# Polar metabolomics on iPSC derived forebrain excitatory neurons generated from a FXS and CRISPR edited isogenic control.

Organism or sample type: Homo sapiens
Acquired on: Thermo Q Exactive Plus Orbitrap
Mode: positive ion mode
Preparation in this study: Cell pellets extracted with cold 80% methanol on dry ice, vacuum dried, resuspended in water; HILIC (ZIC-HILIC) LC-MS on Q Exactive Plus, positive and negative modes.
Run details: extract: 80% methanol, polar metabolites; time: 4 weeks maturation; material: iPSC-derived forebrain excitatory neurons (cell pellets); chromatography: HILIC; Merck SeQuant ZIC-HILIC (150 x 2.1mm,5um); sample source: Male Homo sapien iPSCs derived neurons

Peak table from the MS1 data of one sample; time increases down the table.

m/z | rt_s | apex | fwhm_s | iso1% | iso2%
137.071 | 281 | 9.3e4 | 64 | - | -
74.080 | 281 | 6.4e4 | 35 | - | -
240.123 | 281 | 6.3e4 | 22 | - | -
166.975 | 281 | 5.3e4 | 9 | - | -
252.159 | 281 | 4.7e4 | 10 | - | -
206.154 | 281 | 4.6e4 | 22 | - | -
83.086 | 281 | 4.3e4 | 14 | - | -
169.142 | 281 | 4.3e4 | 7 | - | -
184.133 | 281 | 3.7e4 | 12 | - | -
89.060 | 281 | 3.6e4 | 9 | - | -
208.169 | 281 | 3.4e4 | 14 | - | -
113.108 | 282 | 4.1e5 | 130 | - | -
143.154 | 282 | 2.5e5 | 32 | - | -
118.091 | 282 | 9.2e4 | 40 | - | -
142.097 | 282 | 6.5e4 | 51 | - | -
156.981 | 282 | 4.5e4 | 9 | - | -
214.108 | 282 | 4.5e4 | 26 | - | -
206.067 | 282 | 4.3e4 | 12 | - | -
146.060 | 282 | 4.2e4 | 10 | - | -
171.138 | 284 | 3.9e4 | 9 | - | -
115.087 | 285 | 3.6e5 | 35 | - | -
104.037 | 285 | 4.7e4 | 38 | - | -
136.048 | 287 | 1.4e5 | 13 | - | -
118.082 | 287 | 9.1e4 | 51 | - | -
215.139 | 287 | 8.3e4 | 39 | - | -
258.170 | 288 | 1.7e5 | 14 | - | -
250.043 | 288 | 1.0e5 | 10 | - | -
453.187 | 288 | 8.8e4 | 26 | - | -
82.066 | 288 | 4.9e4 | 12 | - | -
260.149 | 288 | 3.4e4 | 10 | - | -
126.066 | 290 | 2.6e5 | 173 | - | -
478.165 | 290 | 6.9e4 | 16 | - | -
182.092 | 290 | 6.6e4 | 159 | - | -
129.055 | 290 | 5.5e4 | 25 | - | -
247.091 | 290 | 5.3e4 | 14 | - | -
240.171 | 290 | 5.0e4 | 26 | - | -
133.101 | 290 | 4.2e4 | 53 | - | -
267.077 | 291 | 2.1e5 | 23 | - | -
125.082 | 291 | 1.9e5 | 184 | - | -
108.081 | 291 | 1.1e5 | 147 | - | -
117.066 | 291 | 9.5e4 | 58 | - | -
446.168 | 291 | 8.9e4 | 30 | - | -
132.066 | 291 | 6.3e4 | 7 | - | -
226.108 | 291 | 5.3e4 | 13 | - | -
132.089 | 291 | 4.3e4 | 58 | - | -
231.134 | 291 | 3.7e4 | 12 | - | -
786.598 | 292 | 1.1e5 | 7 | - | -
209.095 | 292 | 7.0e4 | 9 | - | -
168.149 | 292 | 6.7e4 | 17 | - | -
205.108 | 292 | 6.5e4 | 23 | - | -
236.073 | 294 | 2.4e5 | 36 | - | -
418.112 | 294 | 2.3e5 | 23 | - | -
345.087 | 294 | 2.3e5 | 19 | - | -
237.087 | 294 | 1.2e5 | 12 | - | -
169.072 | 294 | 9.6e4 | 52 | - | -
196.097 | 294 | 9.4e4 | 32 | - | -
158.081 | 294 | 8.5e4 | 64 | - | -
461.138 | 294 | 6.7e4 | 10 | - | -
169.108 | 294 | 6.6e4 | 43 | - | -
410.174 | 294 | 5.5e4 | 9 | - | -
230.139 | 294 | 5.5e4 | 19 | - | -
236.128 | 294 | 5.5e4 | 38 | - | -
762.599 | 295 | 1.8e5 | 19 | - | -
179.064 | 295 | 1.8e5 | 205 | - | -
117.103 | 295 | 1.6e5 | 46 | - | -
369.112 | 295 | 1.3e5 | 14 | - | -
313.175 | 295 | 1.1e5 | 49 | - | -
155.081 | 295 | 1.1e5 | 23 | - | -
732.553 | 295 | 8.0e4 | 42 | - | -
169.133 | 295 | 7.3e4 | 165 | - | -
172.076 | 295 | 6.6e4 | 7 | - | -
187.108 | 295 | 6.5e4 | 103 | - | -
171.076 | 295 | 5.7e4 | 9 | - | -
734.569 | 297 | 4.3e5 | 22 | 56 | 18
105.070 | 297 | 3.1e5 | 23 | - | -
212.104 | 297 | 2.5e5 | 6 | - | -
146.118 | 297 | 2.4e5 | 37 | - | -
121.065 | 297 | 2.3e5 | 13 | - | -
102.047 | 297 | 2.0e5 | 13 | - | -
220.040 | 297 | 1.8e5 | 14 | - | -
155.154 | 297 | 1.6e5 | 173 | - | -
192.102 | 297 | 1.3e5 | 32 | - | -
94.066 | 297 | 1.2e5 | 16 | - | -
140.969 | 297 | 9.8e4 | 10 | - | -
206.117 | 297 | 9.5e4 | 82 | - | -
204.066 | 297 | 9.3e4 | 79 | - | -
170.129 | 297 | 8.6e4 | 48 | - | -
244.063 | 297 | 8.0e4 | 16 | - | -
470.143 | 297 | 7.2e4 | 10 | - | -
254.175 | 297 | 6.7e4 | 52 | - | -
172.112 | 297 | 6.5e4 | 133 | - | -
209.128 | 297 | 6.3e4 | 123 | - | -
328.029 | 297 | 5.7e4 | 9 | - | -
760.584 | 298 | 3.8e5 | 22 | 48 | -
207.113 | 298 | 3.2e5 | 14 | - | -
148.076 | 298 | 2.4e5 | 12 | - | -
119.073 | 298 | 2.3e5 | 13 | - | -
93.070 | 298 | 2.2e5 | 13 | - | -
280.121 | 298 | 2.1e5 | 17 | - | -
142.086 | 298 | 1.5e5 | 72 | - | -
